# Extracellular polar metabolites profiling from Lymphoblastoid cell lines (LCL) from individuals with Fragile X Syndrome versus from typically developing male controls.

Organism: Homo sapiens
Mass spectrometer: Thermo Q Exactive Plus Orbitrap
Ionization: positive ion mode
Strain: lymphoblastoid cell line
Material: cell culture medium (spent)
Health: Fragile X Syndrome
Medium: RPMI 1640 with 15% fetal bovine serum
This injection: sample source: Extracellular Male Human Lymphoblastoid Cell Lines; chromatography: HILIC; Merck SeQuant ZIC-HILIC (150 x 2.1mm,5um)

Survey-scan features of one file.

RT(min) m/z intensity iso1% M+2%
2.17 193.159 5.0e4 - -
2.17 255.159 4.7e4 - -
2.17 273.253 4.5e4 - -
2.17 71.469 4.2e4 - -
2.19 240.180 3.2e5 - -
2.19 759.221 2.5e5 - -
2.19 500.304 1.8e5 - -
2.19 482.293 1.5e5 - -
2.19 219.122 1.5e5 - -
2.19 95.086 9.5e4 - -
2.19 109.101 8.0e4 - -
2.19 212.118 6.5e4 - -
2.19 393.239 6.0e4 - -
2.19 111.044 5.1e4 - -
2.19 263.081 5.1e4 - -
2.21 464.282 3.6e5 35 -
2.21 714.261 3.1e5 44 -
2.21 291.116 2.0e5 - -
2.21 379.069 1.9e5 - -
2.21 517.330 1.7e5 - -
2.21 142.032 1.6e5 - -
2.21 123.080 1.6e5 - -
2.21 832.239 1.5e5 - -
2.21 95.040 1.1e5 - -
2.21 834.238 1.0e5 66 -
2.21 87.044 7.3e4 - -
2.21 111.020 7.3e4 - -
2.21 87.027 6.4e4 - -
2.21 356.264 6.1e4 - -
2.21 236.149 5.8e4 - -
2.21 400.305 5.6e4 - -
2.21 550.386 4.8e4 - -
2.24 522.355 3.5e5 28 -
2.24 494.140 3.3e5 32 -
2.24 422.174 2.9e5 - -
2.24 373.061 2.2e5 - -
2.24 691.185 2.1e5 - -
2.24 251.185 2.1e5 - -
2.24 352.132 1.9e5 - -
2.24 510.355 1.9e5 - -
2.24 189.069 1.7e5 - -
2.24 190.126 1.7e5 - -
2.24 426.269 1.4e5 - -
2.24 325.221 1.4e5 - -
2.24 161.042 1.2e5 - -
2.24 364.232 8.9e4 - -
2.24 368.228 8.7e4 - -
2.24 116.033 8.6e4 - -
2.24 295.176 8.2e4 - -
2.24 480.344 8.1e4 - -
2.24 484.311 7.8e4 - -
2.24 165.102 7.7e4 - -
2.24 97.065 7.2e4 - -
2.24 121.101 6.5e4 - -
2.24 438.269 6.4e4 - -
2.24 115.075 5.4e4 - -
2.24 185.165 4.7e4 - -
2.24 313.175 4.4e4 - -
2.24 153.091 3.4e4 - -
2.26 184.073 1.8e5 - -
2.26 342.248 1.3e5 - -
2.26 546.353 1.3e5 - -
2.26 416.284 4.3e4 - -
2.29 352.232 2.6e5 - -
2.29 281.195 2.0e5 - -
2.29 518.320 1.6e5 34 -
2.29 316.265 1.5e5 - -
2.29 136.076 1.3e5 - -
2.29 274.273 1.2e5 - -
2.29 494.324 1.2e5 - -
2.29 372.259 1.1e5 - -
2.29 583.253 1.1e5 - -
2.29 482.360 7.6e4 - -
2.29 665.206 7.5e4 - -
2.29 908.255 7.0e4 - -
2.29 371.326 5.3e4 - -
2.29 163.112 4.7e4 - -
2.31 288.253 3.6e5 - -
2.31 258.242 3.0e5 - -
2.31 520.332 2.9e5 23 -
2.31 91.054 2.5e5 - -
2.31 353.047 2.4e5 - -
2.31 77.281 2.3e5 - -
2.31 272.258 2.1e5 - -
2.31 237.169 2.0e5 - -
2.31 311.205 2.0e5 - -
2.31 177.102 1.8e5 - -
2.31 564.358 1.8e5 - -
2.31 334.295 9.1e4 - -
2.31 213.159 8.6e4 - -
2.31 86.006 8.1e4 - -
2.31 113.030 7.3e4 - -
2.31 89.108 6.0e4 - -
2.31 85.040 4.5e4 - -
2.33 230.247 3.1e5 - -
2.33 328.233 2.3e5 - -
2.33 347.082 2.3e5 - -
2.33 833.239 1.4e5 - -
2.33 358.243 1.1e5 - -
2.33 906.256 9.6e4 - -
